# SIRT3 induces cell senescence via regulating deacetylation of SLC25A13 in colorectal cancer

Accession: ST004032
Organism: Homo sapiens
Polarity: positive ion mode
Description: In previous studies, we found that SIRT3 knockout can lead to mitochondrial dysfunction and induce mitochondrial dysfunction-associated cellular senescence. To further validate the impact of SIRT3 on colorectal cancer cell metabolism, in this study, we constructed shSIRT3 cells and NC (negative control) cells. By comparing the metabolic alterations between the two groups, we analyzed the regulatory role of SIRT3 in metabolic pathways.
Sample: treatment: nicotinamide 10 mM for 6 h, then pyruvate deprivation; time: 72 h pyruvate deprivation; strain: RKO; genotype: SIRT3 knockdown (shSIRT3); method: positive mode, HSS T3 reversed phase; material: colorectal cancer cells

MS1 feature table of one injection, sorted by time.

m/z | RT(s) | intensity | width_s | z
239.101 | 433 | 3.6e5 | 18 | -
168.076 | 433 | 3.2e5 | 114 | -
99.044 | 435 | 2.2e6 | 118 | -
196.118 | 435 | 3.3e5 | 20 | -
151.061 | 435 | 4.7e6 | 24 | -
329.004 | 435 | 2.9e5 | 39 | -
251.062 | 436 | 1.5e6 | 14 | -
145.122 | 436 | 4.0e5 | 121 | -
95.086 | 437 | 1.3e6 | 388 | -
198.075 | 437 | 3.2e5 | 47 | -
152.064 | 438 | 3.5e5 | 20 | -
278.086 | 439 | 9.2e5 | 22 | -
244.080 | 440 | 2.3e6 | 21 | 1
115.039 | 440 | 1.8e6 | 51 | -
204.122 | 442 | 4.9e5 | 42 | -
90.063 | 444 | 1.2e6 | 269 | -
83.086 | 444 | 8.6e5 | 320 | -
153.127 | 444 | 6.9e5 | 300 | -
199.168 | 445 | 1.6e6 | 457 | -
115.036 | 446 | 4.0e5 | 16 | -
369.350 | 446 | 3.7e5 | 125 | -
104.107 | 447 | 3.0e6 | 16 | 1
114.066 | 448 | 3.0e6 | 516 | -
114.956 | 449 | 4.2e5 | 103 | -
299.257 | 449 | 3.2e5 | 84 | -
89.940 | 450 | 7.1e5 | 123 | -
85.065 | 452 | 1.7e6 | 283 | -
91.039 | 453 | 9.0e5 | 217 | -
137.070 | 453 | 7.1e5 | 16 | -
100.084 | 454 | 9.3e5 | 303 | -
265.110 | 454 | 6.2e5 | 24 | -
103.112 | 454 | 5.3e5 | 66 | -
115.075 | 454 | 4.5e5 | 8 | -
121.122 | 454 | 1.6e6 | 89 | -
116.972 | 454 | 1.5e6 | 210 | -
98.096 | 454 | 1.4e6 | 120 | -
186.980 | 454 | 1.3e6 | 138 | -
116.107 | 454 | 7.0e5 | 254 | -
177.991 | 454 | 6.6e5 | 133 | -
118.967 | 454 | 6.3e5 | 127 | -
287.220 | 454 | 3.2e5 | 101 | -
129.127 | 455 | 4.9e5 | 120 | -
147.076 | 455 | 3.5e5 | 16 | -
163.964 | 455 | 3.0e5 | 112 | -
184.985 | 456 | 2.9e6 | 208 | -
97.101 | 456 | 9.5e5 | 301 | -
161.969 | 456 | 7.2e5 | 212 | -
91.057 | 457 | 9.9e5 | 320 | -
148.060 | 458 | 1.4e6 | 19 | -
116.115 | 458 | 1.1e6 | 297 | -
98.984 | 459 | 2.9e6 | 33 | -
111.117 | 460 | 1.0e6 | 396 | -
113.096 | 460 | 3.9e5 | 114 | -
84.084 | 460 | 3.9e5 | 18 | -
138.135 | 461 | 3.9e5 | 119 | -
132.076 | 462 | 2.4e6 | 11 | -
160.075 | 462 | 8.7e5 | 15 | -
115.075 | 463 | 5.2e5 | 11 | -
297.081 | 463 | 5.2e5 | 91 | -
331.282 | 463 | 4.1e5 | 117 | -
381.114 | 464 | 4.3e5 | 20 | -
82.074 | 464 | 5.5e5 | 269 | -
171.992 | 464 | 5.0e5 | 104 | -
87.081 | 465 | 3.5e6 | 220 | -
107.049 | 465 | 2.2e6 | 119 | 1
103.075 | 465 | 1.8e6 | 122 | 1
223.063 | 465 | 1.6e6 | 315 | -
175.976 | 465 | 5.8e5 | 96 | -
137.132 | 466 | 3.0e6 | 385 | -
148.976 | 466 | 1.7e6 | 206 | -
130.966 | 466 | 1.4e6 | 108 | -
219.018 | 466 | 8.0e5 | 97 | -
148.039 | 466 | 5.2e5 | 122 | -
380.110 | 467 | 2.7e6 | 24 | -
445.118 | 467 | 4.5e5 | 120 | -
140.070 | 468 | 6.5e5 | 29 | -
143.081 | 468 | 6.2e5 | 31 | -
371.099 | 471 | 8.7e5 | 352 | -
220.038 | 471 | 3.2e5 | 63 | -
135.116 | 471 | 3.0e5 | 83 | -
102.099 | 472 | 4.9e5 | 116 | -
160.107 | 472 | 2.5e6 | 24 | -
156.965 | 472 | 4.2e5 | 113 | -
142.097 | 473 | 9.5e5 | 20 | -
205.986 | 474 | 3.7e5 | 115 | -
203.971 | 475 | 3.4e5 | 12 | -
128.950 | 476 | 3.5e6 | 109 | -
201.007 | 476 | 2.7e6 | 92 | -
199.987 | 476 | 5.4e5 | 38 | -
139.987 | 476 | 3.7e5 | 92 | -
200.971 | 477 | 2.1e6 | 4 | -
223.987 | 477 | 1.8e6 | 4 | -
176.971 | 477 | 1.5e6 | 119 | -
155.974 | 477 | 4.1e5 | 5 | -
111.968 | 477 | 3.3e5 | 5 | -
146.961 | 478 | 1.1e6 | 120 | -
113.059 | 478 | 6.4e5 | 8 | -
115.075 | 478 | 5.5e5 | 11 | -
204.966 | 478 | 3.3e5 | 16 | -
186.955 | 479 | 2.5e6 | 19 | -
405.007 | 479 | 1.9e6 | 3 | -
101.060 | 479 | 1.8e6 | 387 | -
608.085 | 479 | 7.0e5 | 3 | -
185.984 | 479 | 4.5e5 | 64 | -
219.173 | 479 | 3.9e5 | 121 | -
257.246 | 479 | 3.7e5 | 119 | -
84.078 | 479 | 3.5e5 | 7 | -
163.939 | 480 | 1.4e6 | 41 | -
265.251 | 480 | 3.3e5 | 115 | -
164.033 | 480 | 3.1e5 | 116 | -
137.096 | 481 | 6.0e5 | 5 | -
388.107 | 481 | 3.6e6 | 3 | -
278.611 | 481 | 3.1e6 | 3 | -
233.050 | 481 | 2.8e6 | 3 | -
314.089 | 481 | 2.4e6 | 3 | -
413.085 | 481 | 1.8e6 | 5 | 2
343.092 | 481 | 1.5e6 | 3 | -
335.094 | 481 | 1.4e6 | 3 | -
128.045 | 481 | 1.3e6 | 3 | -
321.121 | 481 | 8.6e5 | 3 | -
257.068 | 481 | 7.3e5 | 4 | -
150.054 | 481 | 7.2e5 | 8 | -
613.155 | 481 | 6.6e5 | 3 | -
94.040 | 481 | 5.6e5 | 3 | -
364.097 | 481 | 5.1e5 | 3 | -
281.593 | 481 | 4.9e5 | 5 | -
240.093 | 482 | 4.3e6 | 3 | -
472.238 | 482 | 4.2e6 | 3 | -
485.233 | 482 | 4.2e6 | 3 | 1
307.082 | 482 | 3.9e6 | 5 | 2
435.152 | 482 | 3.9e6 | 3 | -
447.182 | 482 | 3.6e6 | 3 | -
371.602 | 482 | 3.6e6 | 4 | 2
520.187 | 482 | 3.4e6 | 3 | -
119.035 | 482 | 3.3e6 | 3 | -
181.090 | 482 | 3.2e6 | 3 | -
400.144 | 482 | 3.1e6 | 3 | -
222.111 | 482 | 3.0e6 | 4 | -
238.083 | 482 | 2.9e6 | 3 | -
356.118 | 482 | 2.8e6 | 3 | -
253.092 | 482 | 2.7e6 | 3 | -
364.063 | 482 | 2.6e6 | 4 | -
362.099 | 482 | 2.3e6 | 4 | -
270.083 | 482 | 2.1e6 | 3 | -
499.113 | 482 | 2.1e6 | 4 | -
355.092 | 482 | 2.0e6 | 4 | -
330.058 | 482 | 2.0e6 | 4 | -
448.166 | 482 | 1.8e6 | 3 | -
401.212 | 482 | 1.7e6 | 3 | -
251.615 | 482 | 1.7e6 | 3 | -
305.078 | 482 | 1.6e6 | 3 | -
632.142 | 482 | 1.6e6 | 3 | -
86.097 | 482 | 1.6e6 | 7 | -
348.068 | 482 | 1.4e6 | 4 | -
193.067 | 482 | 1.4e6 | 3 | -
593.245 | 482 | 1.4e6 | 4 | 2
731.279 | 482 | 1.4e6 | 3 | -
612.124 | 482 | 1.4e6 | 4 | -
182.080 | 482 | 1.4e6 | 5 | -
378.079 | 482 | 1.3e6 | 4 | -
371.190 | 482 | 1.3e6 | 3 | -
133.049 | 482 | 1.3e6 | 5 | -
364.115 | 482 | 1.3e6 | 3 | -
465.093 | 482 | 1.2e6 | 6 | -
745.197 | 482 | 1.2e6 | 3 | -
469.104 | 482 | 1.2e6 | 3 | -
373.206 | 482 | 1.0e6 | 4 | -
207.638 | 482 | 9.7e5 | 4 | -
304.149 | 482 | 8.9e5 | 6 | -
314.169 | 482 | 8.6e5 | 3 | -
213.122 | 482 | 8.1e5 | 4 | -
181.084 | 482 | 7.6e5 | 6 | -
272.122 | 482 | 4.4e5 | 3 | -
666.128 | 482 | 4.3e5 | 3 | -
314.591 | 482 | 4.1e5 | 3 | -
281.611 | 482 | 3.5e5 | 5 | -
132.101 | 483 | 4.4e6 | 5 | -
262.164 | 483 | 3.8e6 | 4 | -
566.192 | 483 | 3.7e6 | 3 | -
96.842 | 483 | 1.7e6 | 5 | -
217.154 | 483 | 1.6e6 | 3 | -
215.138 | 483 | 1.5e6 | 6 | -
466.110 | 483 | 1.2e6 | 4 | -
375.112 | 483 | 1.0e6 | 3 | -
243.133 | 483 | 1.0e6 | 3 | -
253.117 | 483 | 1.0e6 | 4 | -
349.052 | 483 | 9.1e5 | 4 | -
199.131 | 483 | 8.6e5 | 5 | -
150.077 | 483 | 8.2e5 | 3 | -
108.081 | 483 | 8.0e5 | 5 | -
264.143 | 483 | 7.9e5 | 4 | -
601.242 | 483 | 7.4e5 | 4 | -
422.120 | 483 | 6.7e5 | 3 | -
139.086 | 483 | 6.5e5 | 8 | -
208.132 | 484 | 4.0e6 | 3 | -
122.096 | 484 | 3.2e6 | 5 | -
172.060 | 484 | 2.6e6 | 4 | -
485.356 | 484 | 2.1e6 | 5 | -
322.105 | 484 | 2.0e6 | 4 | -
276.100 | 484 | 1.7e6 | 3 | -
568.135 | 484 | 1.7e6 | 5 | -
151.096 | 484 | 1.5e6 | 3 | -
151.061 | 484 | 1.5e6 | 5 | -
497.113 | 484 | 1.4e6 | 4 | -
267.126 | 484 | 1.3e6 | 4 | -
556.152 | 484 | 1.2e6 | 3 | -
376.169 | 484 | 1.1e6 | 5 | -
220.063 | 484 | 1.0e6 | 3 | -
343.196 | 484 | 9.1e5 | 3 | -
234.096 | 484 | 8.4e5 | 3 | -
241.073 | 484 | 8.0e5 | 3 | -
173.078 | 484 | 5.8e5 | 5 | -
189.113 | 484 | 5.8e5 | 4 | -
247.100 | 485 | 4.6e6 | 3 | 2
332.588 | 485 | 4.4e6 | 3 | -
434.120 | 485 | 4.2e6 | 4 | -
272.159 | 485 | 3.3e6 | 4 | -
493.105 | 485 | 3.1e6 | 3 | -
283.102 | 485 | 2.9e6 | 3 | -
533.152 | 485 | 2.3e6 | 3 | -
378.131 | 485 | 2.2e6 | 4 | -
378.061 | 485 | 1.6e6 | 3 | -
256.625 | 485 | 1.5e6 | 3 | -
288.619 | 485 | 1.4e6 | 3 | -
140.070 | 485 | 1.4e6 | 9 | -
480.119 | 485 | 1.3e6 | 3 | -
257.112 | 485 | 1.1e6 | 4 | -
216.086 | 485 | 8.7e5 | 4 | -
283.599 | 485 | 8.6e5 | 4 | -
367.195 | 485 | 8.2e5 | 5 | -
332.180 | 485 | 6.5e5 | 3 | -
357.211 | 485 | 5.0e5 | 5 | -
362.153 | 485 | 4.6e5 | 4 | -
158.117 | 485 | 3.9e5 | 8 | -
154.060 | 486 | 4.8e6 | 5 | -
664.168 | 486 | 3.9e6 | 4 | -
378.093 | 486 | 3.9e6 | 5 | -
250.127 | 486 | 3.0e6 | 3 | -
498.015 | 486 | 2.8e6 | 5 | 2
204.086 | 486 | 2.7e6 | 4 | -
220.080 | 486 | 2.4e6 | 3 | -
114.055 | 486 | 1.9e6 | 10 | -
158.080 | 486 | 1.9e6 | 5 | -
184.107 | 486 | 1.8e6 | 3 | -
204.122 | 486 | 1.1e6 | 8 | -
367.148 | 486 | 1.1e6 | 3 | -
316.185 | 486 | 7.4e5 | 6 | -
188.091 | 486 | 4.1e5 | 7 | -
121.078 | 486 | 4.5e6 | 3 | -
77.039 | 486 | 4.3e6 | 3 | -
79.054 | 486 | 4.2e6 | 3 | -
112.050 | 486 | 3.9e6 | 3 | -
93.070 | 486 | 3.7e6 | 3 | -
415.205 | 486 | 3.4e6 | 3 | -
279.099 | 486 | 3.0e6 | 3 | -
384.770 | 486 | 2.4e6 | 4 | 2
119.073 | 486 | 2.3e6 | 3 | -
219.133 | 486 | 2.2e6 | 4 | -
295.127 | 486 | 2.0e6 | 3 | -
449.221 | 486 | 1.7e6 | 3 | -
483.119 | 486 | 1.6e6 | 4 | -
81.034 | 486 | 1.5e6 | 4 | -
117.054 | 486 | 1.5e6 | 5 | -
138.054 | 486 | 1.3e6 | 6 | -
304.131 | 486 | 1.3e6 | 3 | -
144.080 | 486 | 1.2e6 | 3 | -
102.046 | 486 | 1.2e6 | 3 | -
96.841 | 486 | 1.2e6 | 3 | -
264.100 | 486 | 1.1e6 | 4 | -
311.122 | 486 | 9.4e5 | 4 | -
293.115 | 486 | 6.6e5 | 8 | -
256.849 | 487 | 4.6e6 | 4 | 3
274.091 | 487 | 4.6e6 | 4 | -
292.101 | 487 | 4.3e6 | 4 | 2
404.110 | 487 | 4.0e6 | 4 | -
578.300 | 487 | 3.5e6 | 4 | 1
192.137 | 487 | 2.1e6 | 4 | -
105.070 | 487 | 1.9e6 | 5 | -
221.169 | 487 | 1.8e6 | 4 | -
310.127 | 487 | 1.8e6 | 3 | -
344.180 | 487 | 1.4e6 | 5 | -
688.152 | 487 | 1.3e6 | 5 | -
260.159 | 487 | 1.2e6 | 4 | -
358.195 | 487 | 1.1e6 | 4 | -
601.330 | 487 | 1.0e6 | 3 | -
268.117 | 488 | 4.3e6 | 3 | -
223.107 | 488 | 4.1e6 | 3 | -
740.352 | 488 | 2.8e6 | 4 | -
584.202 | 488 | 2.6e6 | 3 | -
360.200 | 488 | 2.3e6 | 3 | -
242.174 | 488 | 2.2e6 | 3 | 3
187.143 | 488 | 2.1e6 | 3 | -
263.683 | 488 | 1.8e6 | 4 | -
267.096 | 488 | 1.4e6 | 3 | -
454.153 | 488 | 1.4e6 | 4 | -
237.122 | 488 | 1.4e6 | 5 | -
712.358 | 488 | 1.4e6 | 4 | -
246.096 | 488 | 1.3e6 | 3 | -
258.662 | 488 | 1.3e6 | 3 | -
330.201 | 488 | 1.3e6 | 3 | -
475.147 | 488 | 1.2e6 | 4 | -
419.121 | 488 | 1.2e6 | 3 | -
709.787 | 489 | 4.9e6 | 3 | -
290.188 | 489 | 4.8e6 | 3 | 3
621.189 | 489 | 4.4e6 | 3 | -
828.085 | 489 | 4.4e6 | 3 | 3
585.371 | 489 | 3.9e6 | 4 | 1
280.116 | 489 | 3.8e6 | 4 | -
709.644 | 489 | 3.6e6 | 3 | -
710.361 | 489 | 3.4e6 | 3 | -
189.122 | 489 | 3.2e6 | 4 | -
203.138 | 489 | 3.0e6 | 3 | -
621.566 | 489 | 2.8e6 | 3 | -
233.148 | 489 | 2.5e6 | 5 | -
217.104 | 489 | 2.3e6 | 3 | -
708.363 | 489 | 2.1e6 | 3 | -
828.585 | 489 | 1.8e6 | 4 | -
434.778 | 489 | 1.7e6 | 3 | -
346.220 | 489 | 1.6e6 | 3 | -
290.115 | 489 | 1.4e6 | 3 | -
224.080 | 489 | 1.4e6 | 3 | -
344.580 | 489 | 1.1e6 | 6 | -
245.058 | 489 | 9.6e5 | 9 | -
351.241 | 489 | 7.7e5 | 5 | -
169.096 | 489 | 6.3e5 | 7 | -
401.201 | 489 | 5.0e5 | 10 | -
826.255 | 489 | 4.9e5 | 6 | -
823.591 | 490 | 5.0e6 | 3 | 2
127.039 | 490 | 4.9e6 | 10 | -
706.508 | 490 | 4.3e6 | 3 | -
236.094 | 490 | 3.6e6 | 3 | -
618.321 | 490 | 3.5e6 | 3 | -
82.065 | 490 | 3.0e6 | 192 | -
617.694 | 490 | 3.0e6 | 3 | -
705.792 | 490 | 2.7e6 | 3 | -
549.508 | 490 | 2.6e6 | 3 | -
594.103 | 490 | 2.5e6 | 3 | -
706.651 | 490 | 2.1e6 | 4 | -
593.903 | 490 | 1.9e6 | 4 | -
823.255 | 490 | 1.8e6 | 3 | -
271.176 | 490 | 1.6e6 | 3 | -
549.285 | 490 | 1.5e6 | 4 | 3
190.052 | 490 | 1.2e6 | 4 | -
594.304 | 490 | 1.1e6 | 3 | -
136.112 | 490 | 1.1e6 | 6 | -
618.571 | 490 | 1.0e6 | 3 | -
243.133 | 490 | 9.1e5 | 3 | -
275.105 | 490 | 6.4e5 | 4 | -
246.144 | 490 | 6.2e5 | 6 | -
201.122 | 490 | 6.1e5 | 5 | -
406.126 | 490 | 5.8e5 | 7 | -
83.049 | 490 | 4.9e5 | 20 | -
375.185 | 490 | 4.7e5 | 11 | -
206.138 | 490 | 3.9e5 | 5 | -
124.058 | 490 | 3.2e5 | 116 | -
184.096 | 491 | 5.1e6 | 3 | -
461.208 | 491 | 3.5e6 | 3 | -
90.055 | 491 | 3.0e6 | 7 | -
281.098 | 491 | 2.3e6 | 3 | -
394.162 | 491 | 2.2e6 | 4 | -
618.446 | 491 | 1.6e6 | 3 | -
318.164 | 491 | 1.4e6 | 11 | -
288.687 | 491 | 1.3e6 | 3 | -
273.107 | 491 | 1.0e6 | 3 | -
258.073 | 491 | 9.6e5 | 4 | -
275.159 | 491 | 8.4e5 | 7 | -
124.075 | 491 | 6.4e5 | 3 | -
156.101 | 491 | 4.6e5 | 8 | -
304.863 | 491 | 4.6e5 | 5 | -
229.154 | 492 | 5.4e6 | 5 | 1
314.090 | 492 | 2.8e6 | 5 | -
323.526 | 492 | 2.6e6 | 4 | 3
100.112 | 492 | 1.2e6 | 3 | -
238.106 | 492 | 9.4e5 | 11 | -
253.117 | 492 | 8.8e5 | 4 | -
357.211 | 492 | 3.7e5 | 4 | -
113.023 | 492 | 3.4e5 | 9 | -
206.047 | 492 | 3.4e5 | 4 | -
294.860 | 493 | 4.6e6 | 4 | 3
343.197 | 493 | 3.0e6 | 4 | -
264.093 | 493 | 2.6e6 | 4 | -
100.076 | 493 | 2.5e6 | 10 | -
505.157 | 493 | 2.4e6 | 4 | 1
441.786 | 493 | 1.4e6 | 4 | -
292.441 | 493 | 1.1e6 | 4 | -
253.082 | 493 | 1.0e6 | 4 | -
306.110 | 493 | 1.0e6 | 3 | -
280.128 | 493 | 6.2e5 | 4 | -
276.180 | 493 | 5.7e5 | 4 | -
263.068 | 493 | 5.3e5 | 4 | -
389.251 | 493 | 4.8e5 | 4 | -
198.075 | 493 | 4.2e5 | 7 | -
111.522 | 493 | 3.4e5 | 8 | -
239.148 | 493 | 4.4e6 | 4 | -
231.169 | 493 | 3.4e6 | 7 | 1
286.175 | 493 | 3.2e6 | 5 | -
243.096 | 493 | 2.0e6 | 5 | -
280.184 | 493 | 1.7e6 | 3 | -
402.210 | 493 | 1.7e6 | 4 | -
292.191 | 493 | 1.6e6 | 5 | 2
